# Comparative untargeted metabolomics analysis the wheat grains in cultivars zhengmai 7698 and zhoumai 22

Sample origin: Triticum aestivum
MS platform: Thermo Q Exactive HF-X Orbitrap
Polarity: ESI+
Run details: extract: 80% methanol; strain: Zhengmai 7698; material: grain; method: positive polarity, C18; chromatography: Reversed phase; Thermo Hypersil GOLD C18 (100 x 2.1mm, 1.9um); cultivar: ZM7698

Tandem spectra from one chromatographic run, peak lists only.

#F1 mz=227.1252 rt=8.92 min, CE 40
90.977,999 158.964,187 213.790,26 227.124,104

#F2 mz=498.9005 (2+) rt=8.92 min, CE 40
90.977,878 95.086,70 158.964,468 215.197,173 226.951,999 236.149,231 337.274,104 362.926,100 466.338,215 467.349,283

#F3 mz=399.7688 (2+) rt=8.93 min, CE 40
56.965,150 86.097,397 95.086,164 97.065,922 109.065,999 163.015,145 321.209,453 339.220,708 478.328,710 479.332,212

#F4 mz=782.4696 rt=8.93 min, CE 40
60.081,33 71.073,22 86.097,237 98.984,20 125.000,177 146.982,45 184.073,999 723.493,28

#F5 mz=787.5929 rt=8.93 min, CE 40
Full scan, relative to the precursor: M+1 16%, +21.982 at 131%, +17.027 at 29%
86.097,272 87.100,68 124.938,92 125.000,215 184.073,999 185.077,339 186.078,238 214.075,101 463.221,64 464.220,64

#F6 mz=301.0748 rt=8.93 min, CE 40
216.038,822 216.077,999

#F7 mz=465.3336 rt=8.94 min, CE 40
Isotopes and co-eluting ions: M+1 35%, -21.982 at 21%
86.097,7 141.830,5 214.039,53 214.066,24 300.939,9 300.981,15 385.292,60 386.298,9 433.350,7 465.338,999

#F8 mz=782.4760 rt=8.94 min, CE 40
60.082,36 71.074,25 86.097,230 125.000,185 146.982,45 184.073,999 723.495,26

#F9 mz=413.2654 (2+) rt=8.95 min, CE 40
86.097,999 213.495,782 301.141,501 319.194,543 320.198,618 339.218,505 502.329,527 503.331,491 504.340,639 505.347,520

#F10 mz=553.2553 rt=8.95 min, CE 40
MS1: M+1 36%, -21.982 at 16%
163.000,5 215.237,20 215.264,27 300.230,6 300.963,15 377.266,17 419.184,40 419.277,7 553.260,999

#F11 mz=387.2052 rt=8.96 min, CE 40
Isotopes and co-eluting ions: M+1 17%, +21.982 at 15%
56.966,218 112.991,61 131.002,57 267.163,190 285.174,999 286.177,75 299.189,68 303.184,505 341.200,233 387.205,329

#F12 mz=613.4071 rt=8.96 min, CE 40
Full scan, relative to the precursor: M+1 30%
108.063,5 300.968,36 545.321,6 613.407,999

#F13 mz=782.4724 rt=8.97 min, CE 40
60.082,34 71.074,26 86.097,224 98.984,22 125.000,165 146.982,30 184.073,999

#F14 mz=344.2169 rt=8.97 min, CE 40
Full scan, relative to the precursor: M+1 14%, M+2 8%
90.977,999 276.230,439 277.232,33 300.950,32 344.217,26

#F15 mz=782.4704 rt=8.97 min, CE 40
60.081,36 71.074,22 86.097,217 125.000,169 146.982,28 184.073,999

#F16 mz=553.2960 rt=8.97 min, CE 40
215.222,999 300.230,232 300.949,123 377.265,172 419.183,928 473.346,128 502.332,257

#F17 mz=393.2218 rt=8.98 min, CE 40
81.070,41 90.977,601 95.086,47 159.117,46 161.133,40 213.964,163 213.991,77 277.197,48 325.235,999 326.239,109

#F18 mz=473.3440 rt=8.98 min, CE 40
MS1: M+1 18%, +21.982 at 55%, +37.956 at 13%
64.978,33 136.931,199 154.942,212 172.952,104 210.968,89 228.979,71 319.195,104 337.205,75 455.187,145 473.345,999

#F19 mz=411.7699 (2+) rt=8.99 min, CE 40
86.097,639 319.194,999 320.198,401 321.210,344 337.205,679 338.208,265 339.221,481 502.329,543 503.332,398 504.343,466

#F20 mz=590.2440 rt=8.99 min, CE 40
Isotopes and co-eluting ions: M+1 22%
62.982,58 104.108,39 124.938,250 142.948,30 167.980,306 185.991,49 216.023,40 461.204,834 522.257,999 523.261,43

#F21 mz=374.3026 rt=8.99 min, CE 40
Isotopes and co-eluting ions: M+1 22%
88.953,9 123.044,7 235.158,5 286.178,6 300.944,9 300.983,10 314.197,11 342.193,21 360.030,5 374.303,999

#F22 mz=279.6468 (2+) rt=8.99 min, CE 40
86.097,253 125.000,217 129.524,394 148.532,213 157.538,316 184.073,363 240.100,505 279.647,999 319.194,530 337.205,320

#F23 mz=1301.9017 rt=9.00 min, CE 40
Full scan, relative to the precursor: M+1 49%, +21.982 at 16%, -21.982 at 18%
98.985,40 104.107,26 125.000,189 184.073,999 214.087,31 520.340,118 542.325,23 782.569,213 783.566,24 1301.906,85

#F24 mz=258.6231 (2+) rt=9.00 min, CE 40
59.032,202 136.931,518 154.942,550 172.952,262 210.968,282 228.978,195 245.229,358 319.194,281 455.187,486 473.197,999

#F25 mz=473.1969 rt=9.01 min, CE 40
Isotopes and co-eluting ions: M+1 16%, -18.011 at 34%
136.931,564 154.942,562 172.952,313 192.958,80 210.968,246 228.979,184 319.194,295 337.205,205 455.187,405 473.198,999

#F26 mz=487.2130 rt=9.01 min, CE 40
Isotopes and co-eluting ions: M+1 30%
136.931,491 154.942,485 172.952,279 192.958,99 210.968,307 228.979,209 319.194,202 337.205,138 455.187,496 473.197,999

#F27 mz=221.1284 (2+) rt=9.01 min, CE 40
58.066,211 74.060,7 90.977,235 96.081,17 138.091,24 148.076,11 160.076,14 162.128,7 221.128,999 300.969,22

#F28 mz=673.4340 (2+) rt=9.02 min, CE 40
146.982,601 176.924,276 215.098,999 226.901,337 483.247,276 524.175,289 542.322,627 606.209,602 627.276,359 804.549,336

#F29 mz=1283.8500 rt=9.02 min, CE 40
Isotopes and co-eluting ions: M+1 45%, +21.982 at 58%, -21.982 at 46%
146.981,438 300.950,341 384.750,89 410.025,95 471.769,103 623.501,116 747.492,199 805.550,115 806.563,999 921.298,96

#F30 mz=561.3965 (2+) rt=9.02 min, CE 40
90.977,35 104.993,33 259.079,148 281.061,43 288.921,60 299.071,142 319.193,32 325.211,51 502.329,31 561.397,999
